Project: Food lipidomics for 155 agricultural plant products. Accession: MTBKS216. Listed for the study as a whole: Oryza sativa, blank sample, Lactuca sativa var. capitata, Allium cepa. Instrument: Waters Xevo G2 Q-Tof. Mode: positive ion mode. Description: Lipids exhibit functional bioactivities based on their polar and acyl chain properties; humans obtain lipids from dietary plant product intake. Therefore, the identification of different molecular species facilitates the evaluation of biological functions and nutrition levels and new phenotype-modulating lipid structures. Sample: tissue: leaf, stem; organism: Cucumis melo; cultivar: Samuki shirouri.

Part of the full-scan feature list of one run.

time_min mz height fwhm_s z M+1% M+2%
8.62 538.443 5.4e2 5 - - -
8.62 894.539 4.1e2 3 - - -
8.62 733.680 3.8e2 4 - - -
8.62 279.156 3.7e2 5 - - -
8.62 825.775 3.6e2 7 - - -
8.62 171.152 3.5e2 2 - - -
8.62 713.647 3.3e2 6 - - -
8.63 836.769 1.6e3 11 - - -
8.63 780.555 7.3e2 5 - - -
8.63 906.765 5.0e2 9 - - -
8.63 1006.795 4.7e2 4 1 47 -
8.63 778.542 3.5e2 4 - - -
8.63 796.738 3.3e2 4 - - -
8.64 147.936 1.1e3 4 - - -
8.64 944.807 7.5e2 10 - - -
8.64 715.501 4.3e2 5 - - -
8.65 658.639 8.5e2 3 - - -
8.65 710.670 4.4e2 6 - - -
8.65 895.697 3.7e2 8 - - -
8.65 693.445 3.5e2 9 - - -
8.65 142.126 3.3e2 5 - - -
8.66 1004.783 1.5e3 5 - - -
8.66 903.821 1.5e3 6 - - -
8.66 990.864 1.2e3 5 - - -
8.66 871.558 9.8e2 8 - - -
8.66 943.854 8.7e2 11 - - -
8.66 1005.806 7.7e2 9 - - -
8.66 888.784 7.7e2 8 - - -
8.67 879.737 1.2e3 7 - - -
8.67 756.550 7.4e2 9 - - -
8.67 114.094 5.9e2 8 - - -
8.67 1017.884 5.4e2 5 - - -
8.67 888.756 3.9e2 8 - - -
8.67 1005.880 3.6e2 7 - - -
8.69 944.833 1.1e3 4 1 64 -
8.69 171.148 6.3e2 6 - - -
8.69 929.832 5.8e2 8 - - -
8.69 710.468 5.8e2 9 - - -
8.69 690.520 5.4e2 4 - - -
8.70 928.813 8.3e2 7 - - -
8.70 217.199 5.5e2 6 - - -
8.70 904.831 5.4e2 7 - - -
8.70 895.738 5.0e2 5 - - -
8.70 970.858 4.1e2 5 - - -
8.70 156.140 3.5e2 6 - - -
8.71 944.850 1.0e3 7 - - -
8.71 905.749 7.6e2 5 - - -
8.71 1016.879 7.5e2 6 - - -
8.71 864.786 5.8e2 4 - - -
8.71 191.177 3.3e2 6 - - -
8.73 862.778 1.6e3 3 - - -
8.73 203.182 5.9e2 5 - - -
8.73 689.496 5.0e2 8 - - -
8.73 928.857 4.3e2 6 - - -
8.75 746.661 1.6e3 4 - - -
8.75 894.535 8.3e2 4 1 56 -
8.75 903.800 7.3e2 3 1 61 -
8.75 688.604 3.4e2 7 - - -
8.76 745.654 8.7e2 5 - - -
8.76 139.124 5.5e2 12 - - -
8.76 427.378 4.9e2 6 - - -
8.76 718.644 4.0e2 4 - - -
8.76 907.526 3.6e2 9 - - -
8.76 793.508 3.5e2 4 - - -
8.77 678.617 1.5e3 7 1 50 -
8.77 732.667 9.6e2 7 - - -
8.77 147.936 8.8e2 8 - - -
8.77 795.518 5.0e2 2 - - -
8.77 780.548 4.6e2 4 - - -
8.77 748.688 4.4e2 4 - - -
8.78 893.544 9.3e2 8 - - -
8.78 383.368 3.8e2 5 - - -
8.78 876.807 3.7e2 3 - - -
8.78 866.797 1.0e3 4 1 58 -
8.78 171.152 6.4e2 3 - - -
8.78 992.880 6.0e2 9 - - -
8.79 746.673 1.5e3 9 - - -
8.79 926.808 1.3e3 7 - - -
8.79 147.933 1.0e3 9 - - -
8.79 1279.291 4.8e2 2 - - -
8.79 796.743 3.4e2 3 - - -
8.79 950.833 1.5e3 4 - - -
8.79 992.845 8.5e2 2 - - -
8.79 111.089 7.8e2 4 - - -
8.79 758.576 5.8e2 8 - - -
8.79 693.447 5.5e2 4 - - -
8.79 894.809 4.8e2 3 - - -
8.79 748.610 4.5e2 8 - - -
8.79 689.487 4.3e2 5 - - -
8.79 301.219 4.0e2 2 - - -
8.79 279.160 4.0e2 12 - - -
8.80 1007.848 1.6e3 4 1 37 -
8.80 1279.352 6.9e2 6 - - -
8.80 190.954 5.7e2 4 - - -
8.80 939.846 5.6e2 4 - - -
8.80 889.796 5.1e2 7 - - -
8.80 338.339 4.7e2 4 - - -
8.80 674.599 4.6e2 3 - - -
8.81 710.476 6.7e2 7 - - -
8.81 125.109 5.8e2 6 - - -
8.81 733.670 4.5e2 3 - - -
8.81 207.160 4.1e2 2 - - -
8.81 979.835 3.4e2 4 - - -
8.81 537.427 9.4e2 3 - - -
8.81 1276.340 9.1e2 4 - - -
8.81 1020.859 6.6e2 4 - - -
8.81 155.115 4.4e2 3 - - -
8.82 712.493 7.0e2 7 - - -
8.82 190.961 5.3e2 3 - - -
8.82 894.529 4.5e2 2 - - -
8.82 1278.395 4.0e2 3 - - -
8.82 1080.878 3.4e2 4 1 71 -
8.83 690.504 9.2e2 4 - - -
8.83 714.483 8.3e2 2 - - -
8.83 1278.366 7.6e2 4 - - -
8.83 1280.347 6.6e2 4 1 63 -
8.83 1279.385 6.3e2 4 - - -
8.83 995.835 5.3e2 2 - - -
8.83 872.552 4.2e2 4 - - -
8.83 862.801 4.0e2 3 - - -
8.83 893.850 3.5e2 2 - - -
8.83 732.652 1.2e3 2 - - -
8.83 1277.347 1.1e3 4 - - -
8.83 537.447 7.8e2 7 - - -
8.83 746.650 6.5e2 3 - - -
8.83 940.838 5.5e2 4 - - -
8.83 1055.683 5.4e2 8 1 40 -
8.83 929.812 4.6e2 2 - - -
8.83 112.115 4.5e2 4 - - -
8.83 875.785 3.9e2 2 - - -
8.83 675.603 3.9e2 3 - - -
8.84 893.530 8.3e2 4 - - -
8.84 803.757 4.0e2 4 - - -
8.84 980.869 3.3e2 4 - - -
8.84 149.025 8.2e2 10 - - -
8.84 1043.877 3.7e2 1 - - -
8.85 967.838 1.4e3 5 - - -
8.85 891.800 1.1e3 5 - - -
8.85 994.834 5.7e2 4 - - -
8.85 139.126 5.1e2 1 - - -
8.85 1008.865 4.7e2 7 - - -
8.85 931.773 4.0e2 4 - - -
8.85 716.512 3.5e2 5 - - -
8.85 968.859 1.4e3 4 - - -
8.85 170.131 1.2e3 12 - - -
8.85 395.367 1.0e3 6 - - -
8.85 1278.338 9.8e2 6 - - -
8.85 865.784 5.4e2 2 - - -
8.85 717.448 4.9e2 3 - - -
8.85 156.140 4.3e2 4 - - -
8.85 1281.337 4.0e2 2 - - -
8.86 1024.888 8.0e2 4 - - -
8.86 702.662 6.6e2 4 - - -
8.86 1036.864 6.4e2 2 - - -
8.86 693.435 5.9e2 4 - - -
8.86 693.639 4.4e2 2 - - -
8.86 733.656 3.8e2 2 - - -
8.86 872.575 1.0e3 14 - - -
8.86 114.093 6.4e2 10 - - -
8.86 750.623 6.2e2 3 - - -
8.87 704.622 1.6e3 2 - - -
8.87 188.959 1.0e3 6 - - -
8.87 891.812 8.5e2 5 - - -
8.87 918.850 5.9e2 2 - - -
8.87 993.839 5.1e2 3 - - -
8.87 137.108 3.5e2 4 - - -
8.87 880.805 3.3e2 4 - - -
8.87 747.607 6.3e2 2 - - -
8.87 1277.371 5.9e2 3 - - -
8.87 954.848 5.6e2 2 - - -
8.87 1218.394 5.2e2 3 - - -
8.87 855.726 4.8e2 3 - - -
8.87 129.106 4.1e2 2 - - -
8.87 1056.693 3.7e2 3 - - -
8.87 862.785 3.3e2 6 - - -
8.88 756.527 6.3e2 2 - - -
8.88 954.822 6.3e2 2 - - -
8.88 1008.834 4.8e2 4 - - -
8.88 895.532 4.3e2 3 - - -
8.88 855.743 4.1e2 3 - - -
8.88 930.826 3.8e2 1 - - -
8.88 749.597 3.6e2 3 - - -
8.88 954.877 3.3e2 3 - - -
8.89 871.570 1.6e3 37 - - -
8.89 892.528 6.7e2 2 - - -
8.89 872.599 6.1e2 3 - - -
8.89 1004.854 5.2e2 4 - - -
8.89 410.375 4.2e2 3 - - -
8.89 968.877 4.9e2 3 - - -
8.89 802.739 4.0e2 2 - - -
8.89 693.456 3.5e2 3 - - -
8.90 893.542 9.7e2 3 1 66 34
8.90 919.843 5.8e2 2 - - -
8.90 149.937 4.4e2 2 - - -
8.90 792.742 1.1e3 4 - - -
8.90 873.571 6.1e2 2 - - -
8.90 1216.402 4.1e2 2 - - -
8.90 142.125 4.0e2 4 - - -
8.91 128.110 7.0e2 2 - - -
8.91 712.483 6.4e2 3 - - -
